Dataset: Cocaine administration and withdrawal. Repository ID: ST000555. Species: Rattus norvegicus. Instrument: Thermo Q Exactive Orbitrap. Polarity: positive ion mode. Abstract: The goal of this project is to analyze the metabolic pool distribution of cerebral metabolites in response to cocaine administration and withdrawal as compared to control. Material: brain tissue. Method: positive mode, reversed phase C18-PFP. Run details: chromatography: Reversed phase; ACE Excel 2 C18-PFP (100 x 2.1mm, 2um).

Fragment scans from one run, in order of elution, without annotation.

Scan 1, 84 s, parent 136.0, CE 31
89.2 (3%)
93.2 (1%)
107.1 (3%)
119.0 (100%)

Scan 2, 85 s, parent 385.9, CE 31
134.1 (7%)
137.1 (2%)
232.0 (3%)
250.1 (100%)

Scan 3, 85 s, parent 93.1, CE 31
57.1 (12%)
75.0 (100%)

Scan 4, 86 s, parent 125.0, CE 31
55.1 (1%)
57.1 (4%)
67.1 (1%)
68.1 (8%)
69.2 (30%)
79.2 (4%)
80.0 (3%)
81.1 (16%)
82.2 (13%)
83.2 (8%)
84.2 (3%)
93.1 (3%)
95.1 (5%)
96.2 (9%)
97.2 (31%)
98.1 (3%)
106.2 (8%)
107.1 (100%)
108.1 (14%)
109.2 (2%)
125.1 (9%)

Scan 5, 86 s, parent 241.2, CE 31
70.2 (1%)
84.1 (22%)
85.1 (2%)
98.1 (4%)
100.2 (1%)
126.2 (3%)
128.1 (30%)
129.2 (2%)
144.1 (16%)
145.2 (2%)
150.1 (2%)
152.1 (1%)
158.1 (2%)
168.1 (4%)
179.1 (1%)
180.1 (2%)
194.2 (2%)
196.1 (100%)
197.2 (12%)
209.0 (2%)
213.2 (8%)
222.1 (6%)
223.2 (5%)
224.1 (3%)
232.0 (1%)
241.2 (5%)

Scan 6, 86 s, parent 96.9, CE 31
55.1 (27%)
67.1 (4%)
68.1 (1%)
69.2 (70%)
76.1 (6%)
79.1 (100%)
97.2 (5%)

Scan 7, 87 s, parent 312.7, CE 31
101.1 (5%)
110.1 (2%)
127.1 (65%)
128.2 (4%)
145.1 (29%)
146.1 (2%)
149.1 (1%)
155.2 (1%)
173.0 (85%)
174.1 (10%)
204.9 (5%)
213.2 (5%)
216.8 (1%)
220.3 (10%)
238.4 (1%)
249.2 (12%)
266.4 (2%)
267.3 (7%)
268.3 (3%)
273.7 (1%)
277.9 (3%)
279.2 (6%)
279.9 (4%)
281.7 (7%)
285.7 (5%)
287.8 (30%)
288.7 (2%)
291.5 (19%)
293.7 (45%)
295.0 (31%)
296.6 (3%)
297.3 (7%)
300.8 (100%)
302.2 (1%)
303.0 (2%)
306.5 (6%)

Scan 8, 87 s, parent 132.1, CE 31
86.1 (100%)

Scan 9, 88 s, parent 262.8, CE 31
86.2 (5%)
120.2 (2%)
131.1 (12%)
132.1 (100%)
147.0 (2%)
158.1 (4%)
164.1 (2%)
173.1 (15%)
174.2 (5%)
178.3 (2%)
185.0 (3%)
187.0 (19%)
188.3 (4%)
197.7 (2%)
202.1 (2%)
203.2 (4%)
204.2 (2%)
208.3 (2%)
213.0 (5%)
216.2 (11%)
217.2 (10%)
218.1 (3%)
219.1 (3%)
226.1 (2%)
230.4 (11%)
231.1 (35%)
234.2 (4%)
235.2 (7%)
236.2 (3%)
241.1 (2%)
244.0 (34%)
245.0 (32%)
246.0 (3%)
249.1 (5%)
254.6 (2%)
263.0 (2%)

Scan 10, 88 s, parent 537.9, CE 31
227.0 (1%)
245.0 (100%)
405.7 (3%)
406.7 (40%)
529.1 (25%)

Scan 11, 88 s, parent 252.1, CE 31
130.1 (3%)
136.1 (43%)
137.2 (3%)
162.1 (33%)
163.2 (2%)
177.1 (2%)
188.1 (7%)
192.1 (14%)
193.1 (3%)
205.2 (2%)
206.1 (55%)
207.1 (6%)
220.6 (7%)
228.5 (2%)
229.2 (39%)
234.0 (100%)
235.1 (12%)
237.0 (2%)
243.5 (6%)

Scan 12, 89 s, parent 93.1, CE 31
75.1 (100%)
92.8 (54%)

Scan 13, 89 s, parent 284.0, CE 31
152.1 (100%)

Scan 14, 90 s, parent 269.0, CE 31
137.2 (100%)

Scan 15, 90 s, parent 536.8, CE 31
268.9 (100%)
401.1 (4%)
404.4 (1%)
405.0 (1%)

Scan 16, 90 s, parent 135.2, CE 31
89.1 (100%)

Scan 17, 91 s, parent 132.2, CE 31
86.1 (100%)

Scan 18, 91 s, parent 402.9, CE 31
132.2 (2%)
135.2 (2%)
137.1 (7%)
223.1 (3%)
254.1 (2%)
268.3 (9%)
269.1 (25%)
269.8 (1%)
271.0 (100%)
272.0 (8%)
280.2 (3%)
288.4 (2%)
297.2 (1%)
299.3 (4%)
314.1 (17%)
315.1 (3%)
316.2 (20%)
324.4 (3%)
329.1 (19%)
330.3 (5%)
341.0 (6%)
343.2 (6%)
344.2 (1%)
356.1 (3%)
358.1 (7%)
359.1 (1%)
360.2 (4%)
367.6 (1%)
369.2 (1%)
374.1 (8%)
375.4 (4%)
384.4 (9%)
385.1 (26%)
386.1 (7%)
393.3 (9%)
394.2 (6%)

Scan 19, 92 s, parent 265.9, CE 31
122.1 (2%)
131.1 (7%)
132.2 (34%)
134.2 (3%)
135.1 (11%)
144.3 (4%)
150.0 (14%)
159.1 (2%)
176.1 (21%)
188.1 (3%)
190.0 (13%)
191.0 (100%)
192.1 (24%)
193.3 (2%)
195.2 (2%)
201.2 (2%)
202.1 (2%)
205.1 (2%)
207.2 (2%)
208.0 (2%)
213.3 (3%)
216.1 (2%)
219.0 (29%)
220.1 (13%)
221.2 (3%)
222.2 (2%)
229.0 (4%)
233.9 (26%)
237.0 (5%)
239.2 (3%)
242.0 (2%)
247.1 (16%)
248.1 (11%)
249.1 (5%)
250.9 (39%)
256.1 (3%)

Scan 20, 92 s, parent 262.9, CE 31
85.2 (8%)
86.2 (4%)
128.1 (7%)
131.1 (9%)
132.1 (64%)
135.0 (8%)
145.1 (7%)
158.1 (3%)
160.0 (4%)
172.0 (6%)
173.1 (34%)
174.2 (6%)
175.4 (7%)
184.3 (6%)
187.0 (32%)
188.0 (3%)
189.2 (5%)
201.1 (3%)
205.1 (5%)
215.9 (50%)
217.0 (32%)
218.1 (13%)
219.0 (15%)
219.9 (3%)
221.1 (3%)
226.1 (4%)
230.9 (100%)
233.5 (5%)
234.3 (7%)
243.9 (39%)
244.5 (4%)
245.1 (24%)
246.2 (7%)
247.3 (3%)
248.8 (7%)
254.4 (4%)

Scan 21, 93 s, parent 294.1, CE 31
248.2 (1%)
276.2 (100%)

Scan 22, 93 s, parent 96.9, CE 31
55.2 (36%)
67.1 (46%)
67.9 (12%)
69.1 (100%)
79.2 (37%)
97.2 (27%)

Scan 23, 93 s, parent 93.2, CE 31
57.1 (13%)
75.1 (100%)

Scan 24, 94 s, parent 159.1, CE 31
99.1 (100%)
100.1 (66%)
117.1 (11%)
141.0 (21%)

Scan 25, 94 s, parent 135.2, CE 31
89.1 (100%)
107.2 (2%)

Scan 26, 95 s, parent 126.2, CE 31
109.1 (100%)

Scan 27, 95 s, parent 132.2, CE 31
86.2 (100%)

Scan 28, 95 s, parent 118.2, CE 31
72.1 (100%)
100.1 (3%)

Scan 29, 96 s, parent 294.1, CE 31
276.2 (100%)

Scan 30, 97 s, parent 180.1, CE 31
86.1 (1%)
105.1 (3%)
108.2 (1%)
109.1 (2%)
110.1 (9%)
119.1 (3%)
120.1 (1%)
121.1 (3%)
123.1 (2%)
124.1 (1%)
132.2 (8%)
133.1 (53%)
134.1 (60%)
135.1 (29%)
136.4 (6%)
137.1 (42%)
138.2 (8%)
139.1 (1%)
144.2 (2%)
145.1 (5%)
146.8 (3%)
148.0 (2%)
149.3 (1%)
151.1 (12%)
152.2 (17%)
153.1 (3%)
161.2 (12%)
162.2 (43%)
163.2 (100%)
164.2 (1%)
165.1 (1%)
171.8 (1%)
180.2 (22%)

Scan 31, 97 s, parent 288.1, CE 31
270.2 (100%)

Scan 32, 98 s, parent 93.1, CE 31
57.1 (15%)
75.1 (100%)

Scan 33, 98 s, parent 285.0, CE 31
153.0 (100%)

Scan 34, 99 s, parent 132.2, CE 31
86.2 (100%)
113.1 (1%)
114.1 (1%)

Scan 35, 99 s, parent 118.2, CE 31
72.1 (100%)
100.1 (3%)

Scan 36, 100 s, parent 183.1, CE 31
105.1 (1%)
126.1 (6%)
134.3 (2%)
135.1 (3%)
136.1 (1%)
140.2 (1%)
151.1 (2%)
152.1 (2%)
155.0 (100%)
156.1 (7%)
165.1 (4%)
166.1 (1%)
183.0 (2%)

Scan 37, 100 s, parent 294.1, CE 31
130.1 (1%)
210.2 (1%)
247.1 (1%)
276.2 (100%)

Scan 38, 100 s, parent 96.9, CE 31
55.2 (46%)
67.1 (8%)
69.1 (95%)
79.2 (100%)
81.4 (2%)
88.1 (5%)
97.3 (10%)

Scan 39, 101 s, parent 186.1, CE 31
71.2 (2%)
77.2 (4%)
85.3 (2%)
95.2 (5%)
97.2 (3%)
104.1 (4%)
107.1 (3%)
110.1 (53%)
111.2 (8%)
116.2 (2%)
120.1 (6%)
121.2 (2%)
123.1 (18%)
125.1 (5%)
126.1 (7%)
127.1 (3%)
138.2 (4%)
139.2 (20%)
140.2 (13%)
141.1 (4%)
142.1 (4%)
143.1 (8%)
149.1 (9%)
150.3 (4%)
151.2 (12%)
153.0 (5%)
154.0 (3%)
155.3 (2%)
157.1 (21%)
158.2 (8%)
159.2 (2%)
167.1 (100%)
168.3 (59%)
169.1 (90%)
170.1 (40%)
176.6 (2%)

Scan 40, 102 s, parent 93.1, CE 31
57.1 (13%)
75.1 (100%)
